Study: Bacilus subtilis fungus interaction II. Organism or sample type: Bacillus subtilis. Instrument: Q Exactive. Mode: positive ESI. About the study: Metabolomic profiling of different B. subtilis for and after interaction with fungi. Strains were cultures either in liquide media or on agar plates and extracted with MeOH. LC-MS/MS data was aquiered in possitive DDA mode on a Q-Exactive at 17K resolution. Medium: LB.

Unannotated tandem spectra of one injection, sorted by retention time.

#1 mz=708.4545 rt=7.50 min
M/Z: 124.9377; 167.9798; 185.9899; 218.8288; 287.1950; 401.2080; 423.1867; 444.0850; 465.3314; 466.2329; 665.4116; 708.4581
RA: 13; 32; 6; 3; 6; 18; 6; 3; 3; 14; 4; 100

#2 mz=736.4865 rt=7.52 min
M/Z: 124.9374; 167.9800; 184.1679; 185.9908; 254.1412; 401.2076; 429.2397; 466.2304; 736.4894
RA: 10; 42; 6; 9; 5; 22; 7; 10; 100

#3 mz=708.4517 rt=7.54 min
M/Z: 124.9378; 142.9487; 167.9799; 185.9905; 226.0221; 287.1970; 387.1920; 401.2080; 423.1900; 466.2319; 495.2658; 607.3900; 663.4589; 708.4559
RA: 14; 4; 34; 11; 3; 4; 3; 16; 12; 4; 12; 4; 4; 100

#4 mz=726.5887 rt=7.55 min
M/Z: 135.0802; 161.0599; 163.0755; 181.0499; 181.0854; 198.9746; 207.0654; 209.0813; 235.0599; 253.0707; 271.0826; 309.1328; 327.1456; 685.4410
RA: 6; 6; 26; 56; 5; 15; 16; 23; 13; 100; 5; 18; 14; 42

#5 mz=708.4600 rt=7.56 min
M/Z: 124.9378; 167.9797; 185.9906; 383.1414; 387.1913; 401.2070; 423.1885; 439.2043; 466.2285; 495.2661; 551.3236; 607.3872; 663.4543; 708.4552
RA: 13; 33; 10; 12; 4; 10; 5; 17; 4; 24; 8; 15; 12; 100

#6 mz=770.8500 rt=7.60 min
M/Z: 90.9768; 158.9643; 226.9521; 294.9395; 362.9273; 430.9141
RA: 39; 49; 100; 2; 27; 13

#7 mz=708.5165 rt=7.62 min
M/Z: 167.9801; 327.0793; 383.1418; 401.2075; 439.2041; 495.2666; 551.3290; 607.3925; 663.4550
RA: 8; 12; 32; 4; 52; 100; 68; 86; 60

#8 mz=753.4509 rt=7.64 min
M/Z: 198.9747; 216.9865; 387.0608; 449.4786; 685.4377; 753.4620
RA: 100; 6; 3; 4; 71; 61

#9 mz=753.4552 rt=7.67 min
M/Z: 124.9378; 176.9926; 198.9745; 216.9855; 301.2121; 423.1900; 685.4353; 753.4640
RA: 3; 6; 100; 5; 2; 5; 13; 46

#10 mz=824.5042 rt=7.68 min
M/Z: 124.9375; 134.0191; 176.9930; 198.9745; 248.0294; 270.0115; 288.0221; 401.2067; 415.2221; 423.1889; 568.2652; 824.5043
RA: 6; 2; 4; 19; 7; 100; 6; 6; 3; 5; 4; 53

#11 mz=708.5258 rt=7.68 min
M/Z: 124.9377; 167.9799; 185.9906; 287.1956; 327.0783; 383.1413; 401.2069; 423.1889; 439.2039; 466.2312; 495.2665; 551.3290; 607.3923; 663.4548
RA: 18; 47; 16; 10; 12; 29; 25; 12; 50; 14; 100; 56; 59; 39

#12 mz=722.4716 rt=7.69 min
M/Z: 124.9377; 167.9800; 176.9929; 181.9957; 185.9906; 287.1959; 301.2114; 401.2073; 415.2229; 423.1893; 437.2052; 466.2316; 679.4280; 722.4723
RA: 14; 32; 4; 9; 9; 3; 6; 16; 7; 10; 3; 9; 4; 100

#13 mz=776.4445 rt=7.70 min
M/Z: 124.9377; 167.9800; 176.9925; 185.9904; 287.1962; 387.1911; 401.2072; 423.1885; 466.2322; 665.4146; 708.4565
RA: 7; 20; 2; 7; 5; 3; 12; 4; 7; 3; 100

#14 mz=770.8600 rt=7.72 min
M/Z: 90.9767; 158.9644; 226.9520; 294.9392; 362.9269; 430.9146
RA: 31; 48; 100; 4; 23; 9

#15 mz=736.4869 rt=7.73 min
M/Z: 90.9768; 124.9377; 167.9798; 185.9897; 244.9041; 275.1382; 287.1976; 315.2296; 401.2067; 423.1862; 429.2376; 466.2274; 494.2664; 736.4884
RA: 6; 6; 26; 5; 3; 3; 3; 4; 15; 3; 4; 4; 3; 100

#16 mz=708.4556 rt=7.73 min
M/Z: 123.9405; 124.9376; 167.9802; 185.9908; 287.1960; 314.7464; 387.1918; 401.2071; 423.1898; 466.2305; 543.9657; 638.6734; 665.4079; 708.4563
RA: 2; 9; 32; 11; 2; 2; 4; 18; 12; 8; 2; 2; 3; 100
